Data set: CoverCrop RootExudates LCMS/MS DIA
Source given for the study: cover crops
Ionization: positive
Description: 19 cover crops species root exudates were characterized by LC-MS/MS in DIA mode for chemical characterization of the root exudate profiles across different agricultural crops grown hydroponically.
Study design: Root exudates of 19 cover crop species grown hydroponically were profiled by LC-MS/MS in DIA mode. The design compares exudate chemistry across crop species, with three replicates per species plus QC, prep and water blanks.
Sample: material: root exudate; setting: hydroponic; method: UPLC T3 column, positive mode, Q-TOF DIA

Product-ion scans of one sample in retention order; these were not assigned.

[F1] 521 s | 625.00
strong (>30%): 511.252
medium (5-30%): 105.070 313.180 337.115 343.132 374.342 423.199 425.215 429.190 474.252 474.753 512.256 562.303 584.317

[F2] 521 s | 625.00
strong (>30%): 511.252
medium (5-30%): 105.070 313.180 337.115 343.132 374.342 423.199 425.214 429.189 474.251 474.753 496.265 512.256 584.315

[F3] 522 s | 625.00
strong (>30%): 511.252
medium (5-30%): 105.070 152.071 313.181 343.132 374.342 423.200 429.189 474.252 496.264 496.766 512.256 584.317 584.818

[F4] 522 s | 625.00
strong (>30%): 511.252
medium (5-30%): 105.070 152.071 298.347 343.133 374.342 423.200 429.190 474.252 496.264 496.766 512.256 584.317 584.819

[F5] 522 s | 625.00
strong (>30%): 496.264 511.252
medium (5-30%): 105.070 152.070 201.047 279.094 298.347 343.132 423.201 429.189 496.766 512.255 584.316 606.329

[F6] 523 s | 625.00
strong (>30%): 496.264 511.252
medium (5-30%): 105.070 201.047 279.093 298.348 299.220 343.132 429.189 496.766 497.270 512.256 606.330 606.831

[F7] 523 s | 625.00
strong (>30%): 496.265 511.252
medium (5-30%): 105.070 201.047 279.094 298.348 299.219 429.189 496.766 512.256 518.278 556.268 606.330 606.831

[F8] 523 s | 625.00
strong (>30%): 511.252
medium (5-30%): 105.070 279.094 298.347 299.220 429.188 496.264 496.766 512.255 518.277 518.778 556.267 606.329 606.831

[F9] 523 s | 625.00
strong (>30%): 511.252 518.277
medium (5-30%): 84.960 105.070 201.047 279.094 423.199 429.189 496.265 496.767 512.255 518.779 556.268 606.330

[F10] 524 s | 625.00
strong (>30%): 511.252 518.278
medium (5-30%): 105.070 201.048 279.094 341.209 423.200 429.189 496.263 509.237 512.255 518.779 519.281 556.268

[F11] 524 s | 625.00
strong (>30%): 511.252 518.278
medium (5-30%): 105.070 201.047 279.094 341.209 375.170 423.199 509.237 512.255 518.780 519.281 540.290 556.268

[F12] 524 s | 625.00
strong (>30%): 375.170 511.252 518.278
medium (5-30%): 105.070 279.094 376.174 377.168 438.225 509.237 512.256 518.779 540.291 540.792 556.268

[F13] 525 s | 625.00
strong (>30%): 375.170 377.168 511.252 518.277 540.290
medium (5-30%): 105.070 201.047 376.174 438.225 509.237 512.255 518.779 540.792 556.267

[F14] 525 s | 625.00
strong (>30%): 375.170 377.168 511.252 540.290
medium (5-30%): 105.070 353.188 376.174 378.171 509.237 512.256 518.277 518.780 540.792 541.295

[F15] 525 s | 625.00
strong (>30%): 375.170 377.168
medium (5-30%): 105.070 279.094 343.225 353.188 376.173 378.171 509.237 511.251 512.255 540.290 540.792
weak (<5%): 123.117

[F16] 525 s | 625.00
strong (>30%): 375.170 377.168
medium (5-30%): 343.225 353.188 376.174 378.171 509.237 511.252 512.256 540.290 540.792
weak (<5%): 105.070 123.117 562.302

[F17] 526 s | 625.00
strong (>30%): 375.170 377.168
medium (5-30%): 187.112 353.189 357.168 376.174 378.171 509.236 511.252 512.256 540.290 540.792 562.303 562.806

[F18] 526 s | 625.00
strong (>30%): 375.170 377.168 511.252
medium (5-30%): 187.112 353.187 357.168 376.174 479.278 509.237 512.256 540.290 540.792 562.303 562.806

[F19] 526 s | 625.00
strong (>30%): 375.170 377.168 479.278 511.252 562.304
medium (5-30%): 187.112 357.168 376.174 454.221 480.281 509.237 512.255 540.290 562.806

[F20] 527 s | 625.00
strong (>30%): 187.112 357.168 375.170 454.220 479.277 511.252 562.303 562.805
medium (5-30%): 279.094 376.173 377.168 480.281 509.237 512.255

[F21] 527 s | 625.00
strong (>30%): 375.170 454.220 479.277 511.252 562.303
medium (5-30%): 187.112 357.168 455.225 480.281 509.236 512.256 562.805 584.316 611.320

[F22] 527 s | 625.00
strong (>30%): 454.221 479.277 509.237 511.252 562.303 584.316
medium (5-30%): 187.112 343.132 357.168 455.224 480.281 562.805 584.819 611.319

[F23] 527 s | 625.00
strong (>30%): 454.220 479.278 511.252 584.317 584.819
medium (5-30%): 303.196 337.116 343.132 432.239 455.225 480.282 509.237 562.304 611.319

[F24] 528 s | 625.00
strong (>30%): 343.132 454.220 479.278 509.236 511.252 584.316 584.817
medium (5-30%): 201.047 303.196 337.115 343.244 432.239 455.224 611.318

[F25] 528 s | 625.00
strong (>30%): 303.196 343.132 343.244 454.220 479.282 509.237 511.252 584.317 584.819
medium (5-30%): 201.047 337.115 432.239 455.224 606.329

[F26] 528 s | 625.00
strong (>30%): 337.115 343.132 343.244 454.220 509.236 511.251 584.316 584.818 606.329 606.832
medium (5-30%): 201.047 303.196 357.168 512.255

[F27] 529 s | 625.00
strong (>30%): 343.132 479.312 509.237 511.252 606.330
medium (5-30%): 279.094 303.197 337.115 343.245 357.169 454.221 512.256 584.317 606.831

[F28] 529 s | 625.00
strong (>30%): 479.312 511.252 606.329
medium (5-30%): 84.961 201.047 279.094 337.115 343.132 343.244 357.168 480.318 509.237 512.255 606.831

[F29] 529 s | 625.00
strong (>30%): 511.252
medium (5-30%): 84.960 201.047 279.094 337.115 343.132 357.168 479.313 480.319 495.301 509.236 512.256 606.330 606.832

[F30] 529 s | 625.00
strong (>30%): 511.252
medium (5-30%): 84.960 201.047 279.094 327.157 343.133 357.169 479.312 480.319 495.303 509.237 512.256 606.330 606.832

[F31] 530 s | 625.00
strong (>30%): 511.252
medium (5-30%): 84.960 201.047 279.095 327.158 343.133 357.168 479.314 509.238 512.256 513.261 606.330
weak (<5%): 143.086 319.225

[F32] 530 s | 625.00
strong (>30%): 511.252
medium (5-30%): 84.960 143.086 201.048 279.094 327.158 343.133 357.168 479.314 509.237 512.257
weak (<5%): 128.062 319.225 513.260

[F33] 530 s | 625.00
strong (>30%): 511.252
medium (5-30%): 84.960 143.086 201.047 279.094 319.225 327.158 357.167 429.188 509.237 512.256
weak (<5%): 128.062 479.313 513.259

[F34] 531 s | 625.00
strong (>30%): 511.252
medium (5-30%): 84.960 128.062 143.086 201.047 262.217 279.094 319.224 327.157 509.238 512.255
weak (<5%): 250.217 429.190 513.260

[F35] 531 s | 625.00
strong (>30%): 511.253
medium (5-30%): 84.960 128.063 143.086 201.048 250.218 262.217 279.093 319.225 327.158 387.272 509.238 512.255
weak (<5%): 487.325

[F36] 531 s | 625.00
strong (>30%): 511.252
medium (5-30%): 84.960 201.047 250.217 262.217 279.095 319.226 327.157 387.271 438.225 487.324 509.237 512.256
weak (<5%): 143.086

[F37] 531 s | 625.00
strong (>30%): 511.252
medium (5-30%): 84.960 201.047 250.218 262.217 279.093 319.224 327.158 387.272 437.216 438.225 487.326 509.237 512.256

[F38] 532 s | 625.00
strong (>30%): 511.252
medium (5-30%): 84.960 201.048 262.217 279.095 319.225 327.158 387.272 437.215 438.224 487.325 509.238 512.256
weak (<5%): 388.276

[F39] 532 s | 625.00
strong (>30%): 511.252
medium (5-30%): 84.960 201.047 279.094 319.226 327.158 387.272 437.216 438.224 487.326 509.237 512.256 513.261
weak (<5%): 388.276

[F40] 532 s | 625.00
strong (>30%): 511.252
medium (5-30%): 84.960 201.047 279.094 327.158 333.147 387.272 437.215 438.223 487.325 509.238 512.256
weak (<5%): 319.225 513.259

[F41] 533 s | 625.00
strong (>30%): 511.252
medium (5-30%): 84.960 201.048 279.094 327.158 333.147 387.272 437.215 438.221 487.324 509.237 512.256
weak (<5%): 131.086 513.259

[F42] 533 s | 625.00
strong (>30%): 511.252
medium (5-30%): 84.960 115.055 201.047 279.094 283.264 327.157 333.147 387.272 437.215 438.220 487.326 509.237 512.255

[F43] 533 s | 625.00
strong (>30%): 327.158 437.215 511.252
medium (5-30%): 84.960 115.055 201.047 279.094 283.263 333.147 387.272 438.220 487.324 509.236 512.255

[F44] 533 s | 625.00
strong (>30%): 283.264 327.157 333.147 437.215 511.252
medium (5-30%): 84.960 115.055 128.063 201.047 279.094 284.266 402.358 487.325 512.255

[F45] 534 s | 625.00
strong (>30%): 283.264 327.157 437.215 511.252
medium (5-30%): 84.960 201.047 279.095 284.267 319.225 333.147 402.358 487.325 491.277 512.255

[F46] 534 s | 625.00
strong (>30%): 283.264 327.157 511.252
medium (5-30%): 84.960 201.047 270.316 279.094 284.267 333.147 402.359 431.296 437.215 487.324 512.255

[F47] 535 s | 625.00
strong (>30%): 283.264 511.252
medium (5-30%): 84.960 91.055 201.047 270.316 279.094 325.214 327.157 343.225 431.298 437.215 487.324 512.255

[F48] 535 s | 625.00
strong (>30%): 343.226 511.254
medium (5-30%): 84.960 91.055 133.101 145.102 270.317 283.265 303.234 325.215 327.158 431.299 437.217 512.257

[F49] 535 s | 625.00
strong (>30%): 145.101 325.214 343.225 511.252
medium (5-30%): 91.055 105.070 119.086 133.101 229.196 270.316 303.233 344.228 431.298 512.256

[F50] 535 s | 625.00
strong (>30%): 145.101 325.214 343.225 511.252
medium (5-30%): 91.054 105.070 119.086 131.086 133.101 173.133 229.195 303.232 344.228 431.298

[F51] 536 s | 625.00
strong (>30%): 145.101 325.214 343.225 511.252
medium (5-30%): 91.055 105.070 119.086 131.086 133.101 173.133 229.195 303.232 344.228 500.333

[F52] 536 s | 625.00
strong (>30%): 145.102 325.214 343.225 500.333
medium (5-30%): 91.055 105.070 119.086 131.086 133.101 229.195 303.232 344.228 500.835 511.252

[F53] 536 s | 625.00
strong (>30%): 145.102 325.214 343.225 500.333
medium (5-30%): 91.055 105.070 117.070 119.086 131.086 133.101 229.195 303.233 344.228 500.835

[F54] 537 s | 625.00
strong (>30%): 145.102 325.215 343.225 500.334
medium (5-30%): 91.055 105.070 117.070 119.086 131.086 133.102 229.196 303.233 344.229 500.835

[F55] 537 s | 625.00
strong (>30%): 91.055 133.101 145.102 303.232 325.214 343.225 500.333
medium (5-30%): 105.070 117.070 119.086 121.065 131.086 229.196 500.835

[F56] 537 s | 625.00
strong (>30%): 91.055 133.101 145.102 325.214 343.225 500.333
medium (5-30%): 105.070 117.070 121.065 131.086 173.133 229.196 303.232 500.835

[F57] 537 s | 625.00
strong (>30%): 91.055 133.102 145.102 303.233 325.214 343.225 500.333
medium (5-30%): 105.070 117.070 121.065 131.086 229.196 259.207 439.231

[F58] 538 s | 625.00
strong (>30%): 91.055 133.101 145.101 303.233 325.214 332.332 343.225 439.231
medium (5-30%): 105.070 121.065 229.195 259.206 500.333 511.252

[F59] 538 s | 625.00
strong (>30%): 91.055 145.102 332.332 343.225 439.231
medium (5-30%): 105.070 121.065 133.101 240.269 259.207 303.233 325.214 440.234 511.251

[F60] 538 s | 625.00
strong (>30%): 332.331 439.230
medium (5-30%): 91.055 133.101 145.101 240.269 284.331 325.213 333.335 343.225 440.234 475.324 511.252 597.288

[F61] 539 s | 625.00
strong (>30%): 332.332 439.230
medium (5-30%): 91.055 145.101 240.269 284.332 323.198 333.335 343.225 440.234 475.324 493.294 511.252 597.289

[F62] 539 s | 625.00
strong (>30%): 284.332 332.332 439.230
medium (5-30%): 91.055 240.269 285.335 323.198 333.335 343.226 440.234 475.323 493.294 511.252 597.289

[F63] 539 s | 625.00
strong (>30%): 284.332 332.331 439.230
medium (5-30%): 91.054 240.269 285.335 323.198 324.201 333.335 343.225 440.234 475.323 511.252 597.288

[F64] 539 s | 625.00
strong (>30%): 284.332 323.199 332.332 439.231
medium (5-30%): 91.055 240.269 285.335 319.225 324.202 333.335 343.224 440.234 511.252 597.289

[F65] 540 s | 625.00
strong (>30%): 284.332 323.199 439.231
medium (5-30%): 91.054 240.270 279.094 285.336 319.225 324.202 332.332 343.225 440.235 511.253 597.289

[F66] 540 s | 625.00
strong (>30%): 284.332 323.199 439.230
medium (5-30%): 91.055 265.179 285.335 319.225 324.202 332.332 343.224 440.234 511.252 519.349 597.290

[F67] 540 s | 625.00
strong (>30%): 284.332 439.230
medium (5-30%): 201.047 279.094 285.335 319.225 323.198 327.157 332.331 343.224 440.234 511.252 519.350 597.288

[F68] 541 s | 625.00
strong (>30%): 284.332 439.230
medium (5-30%): 98.985 285.336 289.155 311.198 319.225 323.198 327.158 343.224 440.234 511.252 519.350 597.288

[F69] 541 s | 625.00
strong (>30%): 98.984 284.332 439.230
medium (5-30%): 201.047 279.093 289.155 311.198 319.225 323.199 327.157 440.233 511.252 519.350 597.290

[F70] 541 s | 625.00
strong (>30%): 98.984 289.155 311.198 439.231
medium (5-30%): 80.974 201.047 284.332 296.295 312.203 319.225 327.158 440.234 519.350 529.242

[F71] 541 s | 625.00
strong (>30%): 98.985 289.155 311.199 439.231
medium (5-30%): 80.974 284.332 290.159 296.296 312.203 319.224 327.158 440.235 519.350 529.242

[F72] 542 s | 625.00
strong (>30%): 98.985 289.155 311.199 439.231
medium (5-30%): 80.974 284.332 289.215 290.158 296.296 312.202 319.225 327.158 440.234 519.351

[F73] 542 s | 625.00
strong (>30%): 98.985 289.155 311.199 439.231
medium (5-30%): 80.974 289.216 290.159 296.295 312.203 319.225 327.158 440.234
weak (<5%): 279.094 284.332

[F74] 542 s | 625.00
strong (>30%): 98.985 289.155 311.199
medium (5-30%): 80.974 289.215 290.158 296.295 312.202 439.231 440.234
weak (<5%): 279.095 319.225 327.161 563.377

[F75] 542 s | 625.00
strong (>30%): 98.984 289.155 311.199
medium (5-30%): 80.974 289.215 296.296 312.202 439.231 440.233 563.377
weak (<5%): 201.047 279.094 290.159 319.225

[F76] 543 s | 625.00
strong (>30%): 98.984 289.155 311.198
medium (5-30%): 80.974 289.216 296.295 312.202 439.231 440.234 563.377
weak (<5%): 279.094 290.158 319.226 597.289

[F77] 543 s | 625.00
strong (>30%): 98.984 311.198 439.230
medium (5-30%): 80.974 279.094 289.155 289.216 296.295 312.202 319.225 367.153 440.234 563.377 597.288

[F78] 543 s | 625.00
strong (>30%): 98.984 311.199 439.230
medium (5-30%): 201.047 279.094 289.155 296.295 312.202 319.225 367.153 440.234 563.376 597.289 605.389

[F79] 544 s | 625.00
strong (>30%): 98.984 311.198 367.153 439.231
medium (5-30%): 201.047 279.094 289.154 296.295 312.201 319.225 361.136 440.234 563.377 605.387

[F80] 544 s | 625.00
strong (>30%): 311.198 367.152 439.230
medium (5-30%): 84.960 98.984 201.047 279.094 289.155 296.295 319.225 361.135 440.233 563.376 605.388

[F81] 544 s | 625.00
strong (>30%): 367.153 439.231
medium (5-30%): 84.960 98.984 201.047 279.095 289.155 311.198 319.225 361.136 440.235 563.376 605.387 607.402

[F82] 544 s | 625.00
strong (>30%): 361.137 367.153 439.231 605.388 607.402
medium (5-30%): 84.960 98.984 201.047 279.095 319.226 368.156 437.215 440.234 523.254

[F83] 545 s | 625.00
strong (>30%): 361.136 367.153 439.231 523.252 605.388 607.403
medium (5-30%): 84.960 98.984 201.048 279.094 319.225 368.156 437.217 440.235

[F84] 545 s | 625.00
strong (>30%): 361.136 367.153 439.231 523.252 605.387 607.403
medium (5-30%): 84.960 98.985 201.047 279.094 319.226 368.157 440.235 608.406

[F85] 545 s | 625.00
strong (>30%): 361.136 367.153 439.231 523.252 605.388 607.403
medium (5-30%): 84.960 201.047 279.095 319.226 368.157 401.194 440.235 524.256

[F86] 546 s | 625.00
strong (>30%): 361.136 367.153 439.232 523.252 605.387 607.401
medium (5-30%): 84.960 201.047 279.094 383.205 401.193 437.214 440.234 524.254

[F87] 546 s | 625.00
strong (>30%): 367.153 439.231 523.252 605.387
medium (5-30%): 84.960 201.047 279.094 319.225 361.137 401.194 437.216 440.234 524.255 607.401

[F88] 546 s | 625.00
strong (>30%): 367.153 439.231 523.252 605.387
medium (5-30%): 84.960 201.047 279.095 361.136 383.204 401.194 440.235 449.268 524.255 607.401

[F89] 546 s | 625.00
strong (>30%): 367.153 439.232 523.252 605.387
medium (5-30%): 84.960 201.047 279.094 319.226 361.136 437.216 440.236 449.267 524.256 606.392

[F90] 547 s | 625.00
strong (>30%): 439.231 449.267 523.252 605.388
medium (5-30%): 84.960 201.047 279.094 319.225 361.136 367.152 437.216 440.234 524.256 606.390

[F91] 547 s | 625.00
strong (>30%): 439.232 449.267 523.253 605.388
medium (5-30%): 84.960 201.047 279.094 319.225 367.153 415.210 440.235 450.270 524.256 606.392
